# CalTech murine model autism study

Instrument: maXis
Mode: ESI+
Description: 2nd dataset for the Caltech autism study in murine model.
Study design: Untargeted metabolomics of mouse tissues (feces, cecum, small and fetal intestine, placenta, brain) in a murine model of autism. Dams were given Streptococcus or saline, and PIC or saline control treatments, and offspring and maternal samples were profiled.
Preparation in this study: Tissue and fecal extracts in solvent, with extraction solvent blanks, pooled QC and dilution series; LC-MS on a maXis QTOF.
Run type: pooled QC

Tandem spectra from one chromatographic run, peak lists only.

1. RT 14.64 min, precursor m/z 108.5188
<pre>
98.5044 [519]
98.9497 [1000]
</pre>

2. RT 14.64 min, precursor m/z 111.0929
<pre>
79.0209 [65]
87.0054 [134]
88.0077 [53]
96.0120 [65]
97.0109 [126]
99.0136 [107]
100.1210 [34]
111.0922 [1000]
</pre>

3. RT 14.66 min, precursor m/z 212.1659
<pre>
98.1085 [35]
110.0630 [27]
130.0878 [1000]
151.1517 [20]
153.1655 [82]
158.1713 [26]
170.1952 [156]
171.1920 [36]
172.9883 [28]
212.1668 [882]
</pre>

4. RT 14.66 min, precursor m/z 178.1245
<pre>
91.0547 [13]
93.0729 [26]
94.0316 [22]
119.0495 [238]
120.0575 [15]
134.0719 [22]
161.1165 [15]
176.0844 [22]
178.1243 [1000]
</pre>

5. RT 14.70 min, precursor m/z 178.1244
<pre>
86.0972 [29]
110.1013 [24]
119.0521 [227]
162.1025 [40]
178.1245 [1000]
</pre>

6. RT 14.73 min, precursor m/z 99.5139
<pre>
79.0020 [210]
84.0086 [144]
87.0056 [72]
88.0062 [706]
89.0029 [161]
92.9502 [102]
96.0113 [173]
96.9087 [82]
97.0114 [1000]
98.0077 [119]
</pre>

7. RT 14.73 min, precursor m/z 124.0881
<pre>
74.9390 [31]
102.9456 [31]
113.9677 [27]
114.9612 [34]
115.9655 [466]
116.8822 [31]
116.9743 [167]
124.0885 [1000]
</pre>

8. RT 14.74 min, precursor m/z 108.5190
<pre>
86.0097 [1000]
87.0058 [451]
94.0161 [193]
95.0129 [291]
96.0118 [122]
97.0120 [155]
98.0144 [193]
98.1019 [183]
106.0169 [127]
</pre>

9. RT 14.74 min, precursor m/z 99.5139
<pre>
79.0018 [47]
87.0054 [220]
88.0058 [361]
89.0035 [56]
89.9536 [26]
92.9504 [36]
94.9428 [29]
96.0111 [210]
97.0111 [1000]
98.0088 [205]
</pre>

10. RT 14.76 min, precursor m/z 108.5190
<pre>
86.0088 [163]
87.0054 [581]
89.9095 [73]
91.0158 [77]
95.0135 [97]
96.0121 [1000]
98.0141 [375]
101.0107 [85]
105.0009 [65]
105.0137 [75]
</pre>

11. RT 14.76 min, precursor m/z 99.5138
<pre>
74.9363 [32]
87.0057 [1000]
87.1207 [26]
88.0057 [323]
88.0649 [35]
89.0091 [39]
90.9497 [119]
96.0103 [643]
97.0112 [982]
98.0101 [98]
</pre>

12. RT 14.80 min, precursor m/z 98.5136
<pre>
78.0007 [115]
79.0046 [45]
86.0089 [85]
87.0057 [1000]
87.0445 [34]
88.0060 [73]
90.9487 [200]
95.0107 [78]
96.0109 [738]
97.0132 [76]
</pre>

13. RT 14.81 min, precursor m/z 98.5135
<pre>
78.0003 [123]
83.0004 [19]
85.0467 [13]
86.0072 [103]
87.0057 [1000]
88.9532 [27]
95.0132 [145]
96.0107 [787]
97.0132 [96]
</pre>

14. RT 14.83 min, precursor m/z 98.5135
<pre>
78.0005 [73]
86.0067 [60]
87.0056 [948]
87.0363 [13]
89.9684 [16]
90.9491 [22]
95.0132 [75]
95.0371 [17]
96.0108 [1000]
97.0100 [27]
</pre>

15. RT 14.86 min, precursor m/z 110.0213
<pre>
78.0009 [95]
86.0083 [120]
87.0056 [1000]
95.0135 [77]
96.0105 [683]
98.0165 [66]
99.0146 [295]
99.9487 [52]
105.0151 [44]
110.0214 [57]
</pre>

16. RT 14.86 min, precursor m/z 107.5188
<pre>
86.0087 [1000]
93.0244 [775]
95.0658 [245]
99.0036 [694]
</pre>

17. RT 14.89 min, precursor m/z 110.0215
<pre>
78.0004 [118]
86.0091 [67]
87.0056 [1000]
95.0133 [79]
96.0108 [734]
98.0155 [95]
99.0148 [351]
99.9490 [80]
105.0161 [113]
110.0221 [48]
</pre>

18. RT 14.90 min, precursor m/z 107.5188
<pre>
80.0144 [475]
86.0085 [1000]
87.0072 [558]
93.0222 [935]
95.0119 [541]
96.0294 [688]
104.0184 [394]
</pre>

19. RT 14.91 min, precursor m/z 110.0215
<pre>
78.0003 [117]
86.0077 [116]
87.0055 [1000]
95.0125 [72]
96.0108 [811]
98.0171 [102]
99.0145 [331]
99.9491 [48]
105.0155 [76]
110.0218 [43]
</pre>

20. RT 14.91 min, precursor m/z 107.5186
<pre>
86.0082 [1000]
87.0068 [955]
93.0210 [288]
93.1071 [207]
95.0152 [297]
96.0150 [378]
97.9554 [396]
98.0161 [414]
104.0175 [297]
104.8571 [216]
</pre>

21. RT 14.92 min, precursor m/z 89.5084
<pre>
78.0003 [105]
82.9969 [16]
86.0075 [86]
87.0056 [1000]
88.0067 [17]
</pre>

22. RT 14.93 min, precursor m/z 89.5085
<pre>
77.0031 [12]
78.0001 [82]
86.0076 [82]
87.0057 [1000]
</pre>

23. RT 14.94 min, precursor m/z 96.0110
<pre>
74.9798 [76]
77.0003 [146]
78.0009 [83]
81.9376 [129]
85.0121 [90]
86.0092 [1000]
87.0052 [854]
90.9492 [404]
94.0143 [129]
96.0086 [662]
</pre>

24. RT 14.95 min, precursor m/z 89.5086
<pre>
78.0006 [93]
79.0199 [12]
86.0090 [46]
87.0059 [1000]
88.0063 [40]
</pre>

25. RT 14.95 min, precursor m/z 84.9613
<pre>
78.0007 [111]
81.9382 [73]
83.0192 [55]
83.0611 [48]
84.9613 [1000]
</pre>

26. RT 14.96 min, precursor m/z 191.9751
<pre>
84.9609 [433]
113.9638 [430]
121.9665 [293]
146.9767 [317]
150.9694 [379]
153.9807 [293]
164.9847 [1000]
171.9888 [311]
173.9878 [403]
191.9739 [450]
</pre>

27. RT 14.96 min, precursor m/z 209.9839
<pre>
84.9614 [1000]
97.9706 [157]
102.9699 [260]
125.9872 [469]
130.9674 [117]
143.9988 [469]
147.9812 [105]
155.9807 [105]
188.9203 [149]
191.9412 [105]
</pre>

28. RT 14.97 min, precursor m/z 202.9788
<pre>
115.9802 [309]
118.9445 [1000]
133.9923 [302]
136.9553 [457]
159.9457 [232]
160.9651 [258]
177.9567 [742]
177.9836 [325]
178.9765 [224]
195.9666 [335]
</pre>

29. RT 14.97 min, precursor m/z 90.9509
<pre>
76.9342 [11]
78.0009 [47]
81.9398 [17]
82.9982 [22]
87.0060 [1000]
88.0267 [14]
89.0034 [11]
90.9492 [108]
</pre>

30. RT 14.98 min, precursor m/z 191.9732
<pre>
90.9507 [377]
132.9579 [859]
148.9890 [259]
149.9571 [304]
150.9697 [813]
164.9858 [1000]
167.9717 [264]
171.9933 [477]
173.9856 [377]
191.9750 [259]
</pre>

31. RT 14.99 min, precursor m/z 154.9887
<pre>
90.9482 [169]
109.9911 [66]
111.9850 [379]
113.9644 [195]
129.9955 [222]
131.9744 [178]
132.9598 [1000]
142.9554 [172]
148.9769 [96]
150.9703 [843]
</pre>

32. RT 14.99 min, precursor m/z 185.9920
<pre>
84.9618 [321]
97.9702 [315]
98.9751 [772]
113.9641 [580]
116.9749 [508]
117.9808 [1000]
118.9451 [406]
119.9759 [574]
160.9722 [531]
163.9412 [418]
</pre>

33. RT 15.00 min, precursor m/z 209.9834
<pre>
84.9616 [1000]
125.9876 [290]
143.9991 [819]
151.9089 [159]
162.0107 [384]
168.9582 [188]
173.0909 [116]
186.0500 [134]
186.9382 [163]
186.9965 [141]
</pre>

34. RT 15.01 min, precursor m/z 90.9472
<pre>
78.0004 [77]
81.9389 [18]
82.9973 [18]
87.0059 [1000]
88.0043 [13]
88.0235 [11]
89.0044 [12]
90.9489 [111]
</pre>
